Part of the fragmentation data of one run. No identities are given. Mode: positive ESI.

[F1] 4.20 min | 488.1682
(137.060, 100) (411.084, 76) (325.070, 36) (297.076, 30) (351.064, 28) (151.075, 25) (291.042, 22) (343.081, 21)
(259.097, 18) (287.091, 18)

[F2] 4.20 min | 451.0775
(451.076, 100) (419.050, 99) (222.014, 51) (391.055, 32) (387.023, 7) (239.018, 5) (110.148, 3)

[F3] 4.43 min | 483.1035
(483.103, 100) (451.076, 43) (423.082, 25) (167.031, 7) (419.050, 3) (254.040, 3) (195.027, 3) (391.056, 3)
(239.017, 2) (333.098, 2)

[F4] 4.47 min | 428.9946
(327.086, 100) (428.994, 37) (185.060, 24) (213.055, 18) (397.976, 13) (267.065, 12) (327.048, 8) (147.043, 7)
(161.060, 7) (115.040, 6)

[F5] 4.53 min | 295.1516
(295.152, 100) (90.977, 10) (158.965, 3) (229.772, 2)

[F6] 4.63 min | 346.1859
(237.076, 100) (99.081, 27) (269.102, 20) (287.113, 7) (308.829, 5) (301.704, 3) (308.750, 3) (137.997, 3)
(199.095, 3) (90.897, 2)

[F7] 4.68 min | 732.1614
(499.079, 100) (161.060, 20) (623.087, 16) (195.021, 15) (601.041, 13) (555.084, 12) (123.044, 11) (183.021, 10)
(583.081, 10) (637.108, 9)

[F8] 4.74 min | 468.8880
(282.861, 100) (161.060, 74) (160.052, 52) (123.044, 48) (277.934, 37) (430.913, 33) (240.968, 33) (239.961, 13)
(349.999, 9) (133.065, 9)

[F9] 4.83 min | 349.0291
(349.029, 100) (315.995, 32) (331.019, 15) (334.005, 11) (290.950, 7) (272.939, 5) (262.920, 4) (247.932, 3)
(300.971, 3) (277.942, 3)

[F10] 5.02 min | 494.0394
(376.984, 100) (374.986, 32) (313.070, 25) (328.094, 24) (348.989, 23) (296.068, 21) (202.952, 10) (346.992, 8)
(281.044, 7) (344.959, 7)

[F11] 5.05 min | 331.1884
(331.188, 100) (219.175, 22) (91.950, 9) (203.066, 5) (303.081, 4) (83.044, 3)

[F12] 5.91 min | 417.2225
(357.203, 100) (417.223, 16) (339.194, 3) (119.085, 2) (299.199, 2) (133.101, 2) (121.101, 2) (161.132, 2)
(317.209, 2) (213.164, 1)

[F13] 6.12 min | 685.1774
(598.169, 100) (563.153, 18) (593.128, 12) (537.179, 9) (91.948, 9) (554.179, 7) (553.166, 6) (581.167, 6)
(126.896, 6) (124.897, 6)

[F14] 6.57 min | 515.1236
(259.073, 100) (173.000, 63) (186.979, 33) (257.057, 25) (515.123, 11) (188.995, 11) (81.071, 9) (240.054, 8)
(393.073, 8) (197.000, 7)

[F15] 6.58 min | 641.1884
(554.180, 100) (519.167, 18) (493.187, 11) (509.182, 10) (510.190, 8) (537.178, 6) (308.930, 5) (464.184, 4)
(508.176, 4) (478.165, 3)

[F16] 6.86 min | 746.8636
(746.862, 100) (728.852, 17) (308.939, 11) (622.811, 11) (345.967, 9) (308.902, 9) (533.629, 8) (426.883, 8)
(450.044, 7) (524.182, 7)

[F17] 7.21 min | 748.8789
(195.021, 100) (345.967, 53) (160.052, 52) (218.947, 50) (343.967, 44) (232.926, 37) (216.949, 35) (181.006, 28)
(197.019, 28) (282.844, 27)

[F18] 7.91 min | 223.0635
(223.064, 100) (112.967, 44) (140.962, 34) (158.973, 24) (96.973, 24) (209.013, 17)

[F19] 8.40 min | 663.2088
(663.210, 100) (516.218, 81) (576.201, 67) (531.202, 26) (532.211, 26) (542.192, 23) (559.195, 17) (515.205, 15)
(541.188, 14) (509.158, 12)

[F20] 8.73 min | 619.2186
(472.226, 100) (619.219, 98) (532.210, 82) (497.198, 31) (487.213, 26) (498.204, 24) (488.219, 24) (471.218, 23)
(457.204, 20) (515.209, 16)

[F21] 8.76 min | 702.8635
(226.951, 100) (158.964, 54) (90.977, 39) (362.927, 18) (294.941, 6) (430.913, 5) (308.960, 3) (308.928, 3)
(454.938, 3) (109.949, 2)

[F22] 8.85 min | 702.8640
(226.951, 100) (158.964, 58) (90.977, 42) (362.926, 19) (294.939, 6) (430.915, 3) (308.929, 3) (279.197, 2)

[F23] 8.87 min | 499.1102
(226.951, 100) (90.977, 85) (158.964, 70) (326.964, 21) (481.100, 15) (393.056, 13) (340.943, 13) (411.019, 11)
(358.951, 10) (391.058, 9)

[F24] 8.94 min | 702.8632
(226.951, 100) (158.964, 46) (90.977, 39) (362.927, 15) (430.915, 4) (294.940, 4) (308.947, 3) (528.202, 2)
(486.358, 2) (476.011, 2)

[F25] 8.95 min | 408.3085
(250.178, 100) (81.019, 78) (94.027, 39) (266.173, 29) (221.175, 27) (164.105, 21) (178.120, 18) (206.151, 17)
(150.089, 16) (192.136, 14)

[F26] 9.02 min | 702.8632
(226.951, 100) (158.964, 52) (90.977, 40) (362.926, 15) (430.913, 4) (294.939, 3) (475.088, 2) (267.032, 2)
(164.920, 1) (449.899, 1)

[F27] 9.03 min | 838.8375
(226.951, 100) (158.964, 48) (90.977, 29) (362.926, 25) (430.915, 17) (294.936, 5) (308.903, 3) (746.146, 3)
(506.087, 3) (650.087, 2)

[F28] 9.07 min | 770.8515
(226.951, 100) (158.964, 43) (90.977, 34) (362.927, 19) (430.913, 10) (294.939, 5) (650.672, 3) (414.180, 2)
(449.236, 2) (392.919, 2)

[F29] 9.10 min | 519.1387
(299.061, 100) (167.055, 34) (344.977, 25) (149.045, 21) (281.052, 20) (91.058, 17) (415.039, 9) (225.043, 9)
(283.031, 8) (239.096, 8)

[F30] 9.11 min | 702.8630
(226.951, 100) (158.964, 56) (90.977, 36) (362.926, 19) (294.939, 6) (430.913, 4) (308.903, 2) (164.920, 2)
(591.092, 1) (201.923, 1)

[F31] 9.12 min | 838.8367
(226.951, 100) (158.964, 48) (90.977, 30) (362.925, 20) (430.913, 20) (294.939, 6) (247.742, 2) (490.134, 2)
(282.773, 2) (114.858, 2)

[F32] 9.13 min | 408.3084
(250.178, 100) (81.019, 96) (94.027, 40) (221.175, 30) (150.089, 22) (178.120, 22) (164.104, 21) (206.151, 18)
(266.172, 17) (192.136, 17)

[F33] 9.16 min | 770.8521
(226.951, 100) (158.964, 51) (90.977, 32) (362.925, 21) (430.912, 10) (294.940, 6) (669.867, 2) (273.053, 2)
(332.669, 2) (184.984, 2)

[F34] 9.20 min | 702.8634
(226.951, 100) (158.964, 51) (90.977, 40) (362.926, 17) (430.913, 4) (294.938, 4) (232.908, 2) (504.472, 2)
(164.921, 2) (417.190, 2)

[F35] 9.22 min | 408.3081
(250.178, 100) (81.019, 92) (94.027, 34) (221.175, 27) (164.105, 21) (150.089, 19) (178.120, 19) (266.173, 14)
(206.152, 14) (108.043, 12)

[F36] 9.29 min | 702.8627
(226.951, 100) (158.964, 55) (90.977, 40) (362.927, 17) (430.915, 4) (294.940, 3) (164.921, 2) (382.298, 1)

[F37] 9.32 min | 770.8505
(226.951, 100) (158.964, 49) (90.977, 38) (362.926, 20) (430.915, 9) (294.939, 4) (308.899, 2) (738.328, 2)
(85.007, 2) (404.785, 2)

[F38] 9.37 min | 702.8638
(226.951, 100) (158.964, 50) (90.977, 40) (362.926, 16) (430.914, 4) (294.938, 4) (164.920, 2) (308.894, 1)
(308.924, 1) (139.102, 1)

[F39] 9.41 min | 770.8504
(226.951, 100) (158.964, 43) (90.977, 31) (362.925, 17) (430.915, 7) (294.941, 3) (164.921, 2) (714.809, 2)
(650.367, 2) (366.710, 1)

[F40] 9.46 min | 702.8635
(226.951, 100) (158.964, 51) (90.977, 39) (362.926, 16) (430.914, 5) (294.938, 4) (308.913, 1)

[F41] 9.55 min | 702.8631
(226.951, 100) (158.964, 46) (90.977, 38) (362.926, 18) (294.939, 4) (430.916, 4) (164.920, 1)

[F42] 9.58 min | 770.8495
(226.951, 100) (158.964, 47) (90.977, 38) (362.926, 19) (430.913, 9) (294.939, 3) (539.362, 1) (308.926, 1)
(86.917, 1) (145.921, 1)

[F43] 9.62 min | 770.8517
(226.951, 100) (158.964, 45) (90.977, 39) (362.926, 17) (430.913, 7) (294.939, 4) (308.898, 2) (362.882, 2)
(308.866, 1) (680.802, 1)

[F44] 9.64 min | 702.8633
(226.951, 100) (158.964, 52) (90.977, 38) (362.926, 16) (294.939, 5) (430.913, 4) (164.920, 2) (91.950, 1)

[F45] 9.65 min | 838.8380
(226.951, 100) (158.964, 41) (90.977, 29) (362.927, 22) (430.914, 18) (294.939, 5) (498.903, 2) (308.895, 1)
(653.553, 1) (733.852, 1)

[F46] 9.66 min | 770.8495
(226.951, 100) (158.964, 50) (90.977, 37) (362.926, 20) (430.913, 9) (294.939, 3) (91.950, 2) (651.564, 1)
(301.038, 1)

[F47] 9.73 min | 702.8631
(226.951, 100) (158.964, 48) (90.977, 40) (362.926, 19) (294.938, 4) (430.913, 4)

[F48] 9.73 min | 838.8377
(226.951, 100) (158.964, 46) (90.977, 30) (362.926, 24) (430.914, 18) (294.940, 3) (91.951, 1) (498.901, 1)
(648.852, 1)

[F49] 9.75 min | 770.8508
(226.951, 100) (158.964, 46) (90.977, 37) (362.926, 20) (430.913, 10) (294.939, 4) (350.838, 1) (521.119, 1)

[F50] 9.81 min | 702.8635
(226.952, 100) (158.964, 49) (90.977, 36) (362.926, 17) (430.913, 4) (294.939, 4)

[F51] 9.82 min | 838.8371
(226.951, 100) (158.964, 43) (90.977, 32) (362.926, 25) (430.913, 15) (294.939, 4) (498.901, 2)

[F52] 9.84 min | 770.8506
(226.951, 100) (158.964, 45) (90.977, 31) (362.926, 19) (430.914, 8) (294.936, 3) (164.920, 1) (91.950, 1)

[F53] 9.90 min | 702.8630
(226.951, 100) (158.964, 53) (90.977, 39) (362.926, 19) (294.940, 4) (430.914, 4)

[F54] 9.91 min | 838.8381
(226.951, 100) (158.964, 44) (90.977, 31) (362.926, 23) (430.914, 19) (294.938, 5) (91.950, 3) (498.902, 2)
(661.251, 1) (515.079, 1)

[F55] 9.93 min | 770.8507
(226.951, 100) (158.964, 50) (90.977, 37) (362.926, 18) (430.913, 9) (294.940, 4) (91.951, 2)

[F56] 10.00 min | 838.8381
(226.951, 100) (158.964, 49) (90.977, 32) (362.926, 25) (430.914, 18) (294.938, 5) (91.948, 2) (498.899, 2)

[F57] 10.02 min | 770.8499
(226.951, 100) (158.964, 43) (90.977, 38) (362.926, 21) (430.914, 12) (294.937, 3)

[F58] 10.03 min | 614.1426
(91.058, 100) (299.062, 92) (359.028, 88) (223.064, 81) (225.043, 79) (415.036, 72) (418.995, 68) (344.976, 63)
(167.055, 58) (149.045, 57)

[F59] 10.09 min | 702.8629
(226.951, 100) (158.964, 51) (90.977, 40) (362.926, 17) (430.914, 5) (294.939, 4)

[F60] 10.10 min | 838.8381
(226.951, 100) (158.964, 44) (90.977, 30) (362.926, 22) (430.914, 18) (294.939, 5) (430.857, 1) (91.948, 1)
(498.898, 1)

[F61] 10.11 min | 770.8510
(226.951, 100) (158.964, 49) (90.977, 36) (362.926, 19) (430.914, 10) (294.939, 3)

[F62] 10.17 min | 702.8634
(226.951, 100) (158.964, 53) (90.977, 41) (362.926, 17) (430.914, 4) (294.939, 3)

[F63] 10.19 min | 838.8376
(226.951, 100) (158.964, 48) (90.977, 31) (362.926, 22) (430.913, 19) (294.937, 3) (498.902, 2)

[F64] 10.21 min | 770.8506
(226.951, 100) (158.964, 50) (90.977, 40) (362.926, 17) (430.913, 8) (294.937, 4)

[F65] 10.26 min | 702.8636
(226.951, 100) (158.964, 47) (90.977, 36) (362.926, 18) (294.938, 5) (430.915, 5)

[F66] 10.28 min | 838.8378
(226.951, 100) (158.964, 40) (90.977, 27) (362.926, 21) (430.914, 16) (294.939, 5) (91.948, 2) (498.901, 2)
(378.297, 1)

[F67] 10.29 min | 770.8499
(226.951, 100) (158.964, 45) (90.977, 37) (362.926, 20) (430.914, 8) (294.939, 4)

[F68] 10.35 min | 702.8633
(226.951, 100) (158.964, 51) (90.977, 40) (362.926, 18) (430.914, 5) (294.939, 4)

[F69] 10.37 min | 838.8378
(226.951, 100) (158.964, 44) (90.977, 29) (362.926, 21) (430.913, 14) (294.938, 3) (362.972, 1)

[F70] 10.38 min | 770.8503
(226.951, 100) (158.964, 47) (90.977, 35) (362.926, 21) (430.912, 9) (294.938, 4)

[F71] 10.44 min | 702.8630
(226.951, 100) (158.964, 51) (90.977, 38) (362.926, 17) (294.939, 4) (430.913, 4)

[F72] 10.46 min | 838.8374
(226.951, 100) (158.964, 45) (90.977, 28) (362.926, 24) (430.914, 18) (294.939, 5) (91.952, 2) (498.900, 1)
(91.947, 1)

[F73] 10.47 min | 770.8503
(226.951, 100) (158.964, 48) (90.977, 39) (362.927, 19) (430.915, 9) (294.938, 3)

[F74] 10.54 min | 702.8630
(226.952, 100) (158.964, 49) (90.977, 37) (362.926, 18) (294.939, 6) (430.914, 4)

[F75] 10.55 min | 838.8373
(226.952, 100) (158.964, 45) (90.977, 29) (362.926, 23) (430.914, 18) (294.938, 4) (91.951, 2) (498.903, 1)
(91.946, 1)

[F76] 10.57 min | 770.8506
(226.951, 100) (158.964, 49) (90.977, 38) (362.926, 22) (430.914, 10) (294.938, 3)

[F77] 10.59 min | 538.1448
(299.062, 100) (223.064, 81) (225.043, 57) (281.051, 21) (227.022, 10) (167.056, 9) (149.045, 7) (418.995, 6)
(283.030, 5) (503.110, 5)

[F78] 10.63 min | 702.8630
(226.952, 100) (158.964, 51) (90.977, 35) (362.926, 18) (294.939, 5) (430.913, 4)

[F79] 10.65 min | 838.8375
(226.951, 100) (158.964, 41) (90.977, 29) (362.926, 23) (430.914, 16) (294.940, 3) (308.884, 1) (498.900, 1)

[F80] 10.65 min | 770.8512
(226.951, 100) (158.964, 47) (90.977, 34) (362.926, 20) (430.913, 9) (294.939, 3) (308.872, 1)

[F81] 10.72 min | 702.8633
(226.952, 100) (158.964, 48) (90.977, 38) (362.926, 16) (294.939, 4) (430.914, 3) (91.949, 1)

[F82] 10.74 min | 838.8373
(226.951, 100) (158.964, 47) (90.977, 31) (362.926, 24) (430.914, 20) (294.939, 3) (91.949, 2) (498.898, 2)
(648.690, 1) (354.932, 1)

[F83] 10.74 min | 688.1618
(418.995, 100) (91.058, 67) (299.062, 56) (167.055, 42) (415.036, 40) (344.976, 39) (149.045, 39) (489.056, 38)
(223.064, 33) (225.042, 33)

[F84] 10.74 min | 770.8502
(226.951, 100) (158.964, 46) (90.977, 33) (362.926, 18) (430.915, 9) (294.939, 3) (570.468, 1)

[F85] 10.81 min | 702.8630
(226.951, 100) (158.964, 51) (90.977, 39) (362.926, 20) (430.914, 5) (294.939, 5)

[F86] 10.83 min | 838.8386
(226.951, 100) (158.964, 49) (90.977, 32) (362.926, 23) (430.914, 17) (498.904, 1) (308.892, 1) (264.302, 1)
(131.874, 1) (758.185, 1)

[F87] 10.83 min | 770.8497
(226.951, 100) (158.964, 44) (90.977, 37) (362.926, 20) (430.914, 9) (294.938, 2) (215.117, 1) (325.000, 1)

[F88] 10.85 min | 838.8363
(226.951, 100) (158.964, 42) (90.977, 28) (362.927, 24) (430.914, 16) (294.937, 4) (498.898, 2) (823.085, 1)
(196.931, 1)

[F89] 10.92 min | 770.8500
(226.951, 100) (158.964, 45) (90.977, 42) (362.927, 20) (430.916, 9) (126.896, 6) (124.898, 4) (294.940, 3)
(430.964, 2) (741.572, 2)

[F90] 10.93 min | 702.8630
(226.951, 100) (158.964, 45) (90.977, 39) (362.926, 18) (430.914, 5) (294.939, 4) (91.058, 2) (308.901, 1)
(149.045, 1) (356.070, 1)

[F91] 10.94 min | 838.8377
(226.951, 100) (158.964, 46) (90.977, 30) (362.926, 25) (430.914, 19) (110.988, 3) (498.904, 2) (294.938, 2)

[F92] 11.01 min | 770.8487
(226.951, 100) (158.964, 43) (90.977, 33) (362.927, 17) (430.914, 10) (294.938, 5) (482.906, 2) (660.849, 2)
(596.509, 2) (767.692, 2)

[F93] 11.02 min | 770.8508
(226.951, 100) (158.964, 50) (90.977, 35) (362.926, 18) (430.914, 12) (294.940, 3) (308.888, 2) (317.175, 2)
(491.119, 2) (264.953, 2)

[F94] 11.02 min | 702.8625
(226.951, 100) (158.964, 49) (90.977, 40) (362.926, 15) (294.938, 4) (430.914, 4) (308.879, 1)

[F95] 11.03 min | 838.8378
(226.951, 100) (158.964, 41) (90.977, 29) (362.927, 18) (430.915, 15) (294.938, 3) (308.900, 3) (754.171, 2)
(467.861, 2) (362.802, 2)

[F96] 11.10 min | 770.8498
(226.951, 100) (158.964, 47) (90.977, 38) (362.926, 19) (430.916, 8) (294.939, 4) (308.903, 2) (741.613, 2)
(480.292, 2) (642.218, 2)

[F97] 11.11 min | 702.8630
(226.951, 100) (158.964, 49) (90.977, 40) (362.926, 16) (430.913, 3) (294.939, 3) (308.898, 1)

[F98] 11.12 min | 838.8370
(226.951, 100) (158.964, 44) (90.977, 27) (362.926, 26) (430.914, 16) (294.941, 3) (768.157, 3) (664.369, 2)
(531.621, 2) (650.133, 2)

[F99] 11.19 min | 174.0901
(92.037, 100) (174.090, 90) (133.063, 61) (106.053, 11) (132.056, 9) (147.079, 8) (111.056, 5) (157.167, 5)
(79.090, 5)

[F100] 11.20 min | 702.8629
(226.951, 100) (158.964, 54) (90.977, 39) (362.926, 18) (294.938, 5) (430.914, 4) (472.704, 1)

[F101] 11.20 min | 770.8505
(226.951, 100) (158.964, 50) (90.977, 36) (362.927, 18) (430.914, 8) (294.939, 4) (308.870, 2) (390.362, 1)
(139.033, 1) (84.070, 1)

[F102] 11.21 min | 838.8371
(226.951, 100) (158.964, 44) (90.977, 30) (362.926, 25) (430.913, 15) (294.939, 4) (308.909, 3) (145.035, 2)
(100.089, 2) (364.889, 2)

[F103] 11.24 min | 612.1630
(299.061, 100) (355.070, 56) (223.063, 36) (225.043, 33) (285.010, 25) (281.051, 21) (297.082, 12) (91.058, 10)
(283.030, 6) (371.102, 5)

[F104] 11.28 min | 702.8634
(226.951, 100) (158.964, 49) (90.977, 41) (362.926, 16) (294.938, 5) (430.913, 5)

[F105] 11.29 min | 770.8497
(226.951, 100) (158.964, 49) (90.977, 35) (362.927, 19) (430.913, 6) (294.939, 4) (308.882, 2) (308.913, 1)
(165.018, 1) (105.928, 1)

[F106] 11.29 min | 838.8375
(226.951, 100) (158.964, 44) (90.977, 29) (362.927, 28) (430.913, 18) (294.940, 3) (498.905, 2) (430.965, 2)
(577.201, 2) (208.135, 2)

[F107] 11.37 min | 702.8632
(226.951, 100) (158.964, 50) (90.977, 38) (362.926, 17) (430.913, 5) (294.939, 3)

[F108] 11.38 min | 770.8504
(226.951, 100) (158.964, 47) (90.977, 37) (362.926, 19) (430.913, 6) (294.939, 4) (112.979, 1)

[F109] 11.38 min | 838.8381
(226.951, 100) (158.964, 47) (90.977, 32) (362.926, 27) (430.913, 20) (294.938, 5) (498.905, 3) (783.898, 2)
(732.047, 2) (776.059, 2)

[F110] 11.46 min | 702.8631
(226.951, 100) (158.964, 50) (90.977, 40) (362.926, 18) (294.939, 4) (430.915, 4)

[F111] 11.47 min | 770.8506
(226.951, 100) (158.964, 50) (90.977, 39) (362.926, 19) (430.914, 9) (294.938, 4) (254.090, 1) (740.213, 1)

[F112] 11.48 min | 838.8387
(226.951, 100) (158.964, 45) (90.977, 30) (362.927, 22) (430.914, 15) (294.939, 4) (498.903, 1) (613.076, 1)

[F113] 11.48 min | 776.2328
(355.070, 100) (285.010, 71) (299.062, 70) (359.028, 48) (91.058, 45) (223.064, 32) (371.102, 26) (225.043, 26)
(429.089, 20) (281.050, 19)

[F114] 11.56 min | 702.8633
(226.951, 100) (158.964, 49) (90.977, 40) (362.926, 19) (294.939, 4) (430.912, 4) (91.058, 2) (360.030, 1)
(300.063, 1)

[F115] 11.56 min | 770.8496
(226.951, 100) (158.964, 46) (90.977, 36) (362.926, 19) (430.915, 9) (294.939, 3)

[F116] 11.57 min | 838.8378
(226.951, 100) (158.964, 47) (90.977, 29) (362.926, 20) (430.914, 18) (294.939, 3) (498.902, 3) (756.073, 1)
(778.619, 1) (775.510, 1)

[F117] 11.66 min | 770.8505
(226.951, 100) (158.964, 46) (90.977, 36) (362.926, 19) (430.913, 8) (294.939, 3)

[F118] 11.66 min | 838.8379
(226.951, 100) (158.964, 42) (90.977, 28) (362.926, 24) (430.914, 17) (294.939, 4) (498.899, 2)

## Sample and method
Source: Stachytarpheta cayennensis
Mass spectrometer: Q Exactive
Preparation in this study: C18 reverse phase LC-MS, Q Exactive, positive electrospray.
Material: plant
Method: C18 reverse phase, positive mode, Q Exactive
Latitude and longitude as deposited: 21.64 N, 158.07 W
Extract: methanol-water (4:1)
Study: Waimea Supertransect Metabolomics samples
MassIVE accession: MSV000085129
